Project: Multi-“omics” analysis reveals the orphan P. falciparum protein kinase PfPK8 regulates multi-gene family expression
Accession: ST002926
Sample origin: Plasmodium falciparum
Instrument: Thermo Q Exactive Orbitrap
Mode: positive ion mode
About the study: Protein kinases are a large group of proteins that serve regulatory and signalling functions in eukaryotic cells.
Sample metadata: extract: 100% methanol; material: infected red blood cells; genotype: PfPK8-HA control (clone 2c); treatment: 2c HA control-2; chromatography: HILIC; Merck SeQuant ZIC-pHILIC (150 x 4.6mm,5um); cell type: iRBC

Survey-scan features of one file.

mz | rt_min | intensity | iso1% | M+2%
299.085 | 13.67 | 4.4e5 | - | -
302.565 | 13.67 | 1.6e5 | - | -
384.150 | 13.69 | 6.1e5 | - | -
593.244 | 13.69 | 2.3e5 | - | -
300.085 | 13.69 | 1.8e5 | - | -
479.199 | 13.69 | 1.6e5 | - | -
351.251 | 13.69 | 1.1e5 | - | -
235.688 | 13.71 | 2.7e5 | 40 | -
340.717 | 13.71 | 1.8e5 | - | -
401.176 | 13.71 | 1.1e5 | - | -
167.034 | 13.72 | 2.4e5 | - | -
422.106 | 13.72 | 1.8e5 | - | -
237.063 | 13.72 | 1.5e5 | - | -
177.623 | 13.72 | 1.1e5 | - | -
219.047 | 13.74 | 9.0e5 | 5 | -
179.055 | 13.74 | 5.7e5 | - | -
144.138 | 13.74 | 4.6e5 | - | -
166.050 | 13.74 | 4.4e5 | - | -
406.131 | 13.74 | 3.5e5 | 14 | -
248.076 | 13.74 | 2.0e5 | - | -
133.049 | 13.74 | 1.9e5 | - | -
146.165 | 13.74 | 1.8e5 | - | -
495.102 | 13.74 | 1.5e5 | - | -
522.277 | 13.74 | 1.5e5 | - | -
424.156 | 13.74 | 1.5e5 | - | -
197.066 | 13.74 | 1.5e5 | - | -
309.129 | 13.75 | 6.0e5 | - | -
234.077 | 13.75 | 3.5e5 | - | -
290.172 | 13.75 | 3.2e5 | - | -
230.066 | 13.75 | 3.1e5 | - | -
235.021 | 13.75 | 2.5e5 | - | -
212.074 | 13.75 | 2.4e5 | - | -
566.219 | 13.75 | 2.1e5 | - | -
335.064 | 13.75 | 1.5e5 | - | -
340.193 | 13.75 | 1.1e5 | - | -
268.164 | 13.77 | 2.0e5 | - | -
155.043 | 13.77 | 1.6e5 | - | -
457.269 | 13.77 | 1.4e5 | - | -
352.055 | 13.79 | 1.2e5 | - | -
133.061 | 13.80 | 6.1e5 | - | -
